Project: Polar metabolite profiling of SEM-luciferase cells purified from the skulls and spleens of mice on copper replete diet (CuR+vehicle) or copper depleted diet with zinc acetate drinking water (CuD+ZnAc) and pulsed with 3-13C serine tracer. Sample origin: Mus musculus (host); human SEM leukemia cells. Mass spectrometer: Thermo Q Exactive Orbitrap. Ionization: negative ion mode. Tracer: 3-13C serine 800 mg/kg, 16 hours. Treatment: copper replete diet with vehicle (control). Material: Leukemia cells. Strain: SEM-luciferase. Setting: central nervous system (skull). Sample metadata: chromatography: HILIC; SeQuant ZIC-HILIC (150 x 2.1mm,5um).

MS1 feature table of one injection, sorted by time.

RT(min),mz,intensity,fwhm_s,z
4.53,94.981,3.8e6,14,-
4.53,814.923,3.0e6,60,-
4.53,261.990,1.9e6,10,-
4.53,150.002,1.7e6,23,-
4.57,99.009,1.7e6,25,-
4.57,142.963,1.6e6,21,-
4.57,111.991,1.3e6,7,-
4.59,228.951,2.5e6,29,-
4.59,276.017,2.1e6,99,-
4.59,257.935,1.5e6,16,-
4.61,197.983,2.6e6,9,-
4.61,262.989,1.8e6,22,-
4.61,230.996,1.3e6,15,-
4.63,259.971,3.3e6,7,-
4.63,306.968,3.0e6,16,-
4.63,258.009,2.2e6,11,-
4.65,292.965,1.7e6,16,-
4.65,910.021,1.6e6,10,-
4.65,111.987,7.5e5,11,-
4.67,131.091,1.6e6,24,-
4.67,156.996,9.2e5,17,-
4.69,179.996,1.8e6,23,-
4.69,170.992,1.6e6,13,-
4.69,119.035,1.6e6,18,-
4.69,326.189,1.6e6,28,-
4.69,84.976,1.4e6,10,-
4.69,312.173,1.2e6,9,-
4.71,261.062,1.7e6,9,-
4.72,909.025,1.9e6,18,-
4.74,343.968,1.7e6,54,-
4.76,417.951,1.7e6,48,-
4.76,289.030,1.3e6,9,-
4.76,418.944,1.1e6,28,-
4.76,116.072,8.8e5,14,-
4.78,153.993,2.7e6,15,-
4.80,103.040,1.4e6,29,-
4.80,270.043,1.3e6,31,-
4.80,273.006,1.1e6,8,-
4.80,198.015,9.3e5,32,-
4.80,88.108,6.1e5,18,-
4.82,707.146,2.0e6,59,-
4.82,338.959,1.3e6,31,-
4.82,319.004,1.2e6,17,-
4.82,157.124,1.1e6,15,-
4.82,105.022,1.0e6,28,-
4.84,394.760,1.7e6,29,-
4.84,180.988,1.2e6,11,-
4.84,230.009,1.1e6,18,-
4.84,213.982,8.8e5,13,-
4.84,88.988,6.2e5,23,-
4.86,242.177,1.3e6,33,-
4.86,136.041,1.2e6,22,-
4.86,198.986,8.7e5,14,-
4.86,340.204,8.3e5,8,-
4.88,492.934,9.3e5,18,-
4.88,98.991,8.4e5,17,-
4.90,82.996,1.6e6,23,-
4.90,258.008,1.2e6,8,-
4.90,205.160,8.4e5,32,-
4.90,178.988,7.7e5,13,-
4.92,218.991,8.2e5,26,-
4.92,230.995,6.5e5,15,-
4.93,372.959,2.0e6,19,-
4.93,822.914,1.4e6,52,-
4.93,708.148,8.8e5,9,-
4.93,396.998,7.4e5,11,-
4.93,83.025,7.2e5,13,-
4.95,154.058,1.9e6,17,-
4.95,234.034,7.9e5,8,-
4.97,312.173,1.1e6,25,-
4.97,232.986,6.3e5,11,-
4.97,174.015,5.5e5,7,-
4.99,618.958,1.5e6,45,-
4.99,216.015,6.2e5,15,-
4.99,109.983,6.0e5,9,-
5.01,594.980,2.6e6,49,-
5.01,625.952,1.2e6,15,-
5.01,274.000,5.4e5,15,-
5.01,92.998,4.5e5,11,-
5.03,277.991,1.4e6,30,-
5.03,828.899,1.2e6,23,-
5.05,187.042,2.9e6,9,-
5.05,760.970,2.1e6,55,-
5.05,395.017,1.3e6,16,-
5.05,95.014,5.8e5,9,-
5.05,156.996,5.7e5,26,-
5.05,189.980,5.5e5,14,-
5.05,316.041,5.5e5,9,-
5.05,152.036,5.2e5,5,-
5.07,721.161,2.3e6,48,-
5.07,151.994,5.7e5,9,-
5.09,395.179,2.2e6,8,-
5.09,90.028,1.6e6,53,-
5.09,394.917,1.0e6,21,-
5.11,159.030,1.9e6,22,-
5.11,395.942,1.2e6,12,-
5.11,335.018,1.1e6,8,-
5.11,257.956,7.6e5,10,-
5.11,156.001,7.3e5,8,-
5.13,593.984,5.9e5,10,-
5.15,395.997,1.2e6,12,-
5.15,277.010,8.6e5,32,-
5.15,179.057,7.7e5,6,-
5.15,192.979,6.9e5,10,-
5.15,84.975,5.2e5,16,-
5.16,151.981,3.2e6,14,-
5.16,153.993,1.6e6,40,-
5.16,257.869,1.1e6,27,-
5.16,205.975,7.2e5,24,-
5.18,212.018,8.7e5,17,-
5.18,261.990,6.0e5,13,-
5.20,212.076,7.6e5,29,-
5.20,246.024,5.2e5,14,-
5.22,243.985,6.2e5,8,-
5.24,141.020,3.1e6,20,-
5.24,395.009,1.9e6,43,-
5.24,258.092,1.1e6,17,-
5.26,722.164,1.1e6,51,-
5.26,708.149,9.6e5,9,-
5.26,257.873,7.8e5,21,-
5.26,376.058,6.0e5,14,-
5.28,258.000,1.7e6,17,-
5.28,377.055,1.5e6,17,-
5.28,834.906,7.2e5,16,-
5.28,140.991,6.5e5,7,-
5.30,112.988,3.4e6,5,-
5.32,146.046,5.5e5,16,-
5.32,288.918,4.8e5,12,-
5.32,98.993,3.9e5,15,-
5.34,179.996,6.3e5,14,-
5.34,213.982,5.5e5,14,-
5.36,85.030,3.0e6,7,-
5.36,382.966,4.3e5,10,-
5.38,396.998,8.6e5,24,-
5.38,179.057,8.1e5,16,-
5.38,142.963,5.0e5,10,-
5.39,395.031,6.8e5,8,-
5.39,410.961,5.8e5,12,-
5.41,283.988,8.4e5,22,-
5.41,168.046,4.3e5,10,-
5.41,138.981,4.3e5,14,-
5.43,759.975,3.7e6,86,-
5.43,281.052,2.2e6,13,-
5.43,83.014,1.9e6,20,-
5.43,335.018,5.7e5,6,-
5.45,415.010,2.3e6,22,-
5.45,163.062,1.3e6,17,-
5.45,364.053,1.3e6,22,-
5.45,219.015,8.8e5,29,-
5.45,258.095,8.3e5,31,-
5.45,126.020,5.6e5,28,-
5.47,347.027,3.1e6,16,-
5.47,263.041,1.9e6,30,-
5.47,608.976,9.8e5,27,-
5.47,395.184,8.8e5,24,-
5.47,365.038,7.4e5,17,-
5.47,152.036,7.2e5,22,-
5.47,256.237,5.8e5,6,-
5.47,156.001,5.5e5,15,-
5.47,123.902,4.4e5,20,-
5.49,226.997,2.1e6,21,-
5.49,216.016,1.6e6,29,-
5.49,124.988,1.1e6,20,-
5.49,517.213,7.3e5,17,-
5.49,226.013,3.7e5,8,-
5.51,102.020,2.8e6,14,-
5.51,288.042,1.0e6,30,-
5.51,307.049,6.2e5,17,-
5.51,395.024,5.3e5,5,-
5.51,139.023,5.2e5,12,-
5.53,154.015,2.5e6,50,-
5.53,223.083,2.5e6,15,-
5.53,127.004,1.7e6,37,-
5.53,537.010,1.1e6,21,-
5.53,595.995,9.9e5,37,-
5.53,208.986,9.2e5,27,-
5.53,243.063,7.0e5,17,-
5.53,198.002,5.7e5,17,-
5.53,245.016,4.4e5,10,-
5.53,94.030,3.0e5,7,-
5.55,146.083,9.0e5,21,-
5.55,492.934,8.1e5,10,-
5.55,605.005,7.4e5,32,-
5.55,410.049,6.5e5,15,-
5.55,625.952,6.3e5,40,-
5.55,761.971,6.1e5,46,-
5.55,189.005,6.0e5,16,-
5.55,73.030,5.6e5,12,-
5.57,280.068,5.5e5,18,-
5.59,112.012,8.6e5,28,-
5.59,128.072,7.0e5,23,-
5.59,146.018,5.2e5,14,-
5.59,230.995,4.5e5,15,-
5.61,395.175,1.7e6,52,-
5.61,394.751,1.6e6,16,-
5.61,172.026,1.1e6,32,-
5.61,395.942,1.1e6,36,-
5.61,588.992,9.5e5,14,-
5.63,85.030,4.1e6,15,-
5.63,139.990,4.1e6,5,-
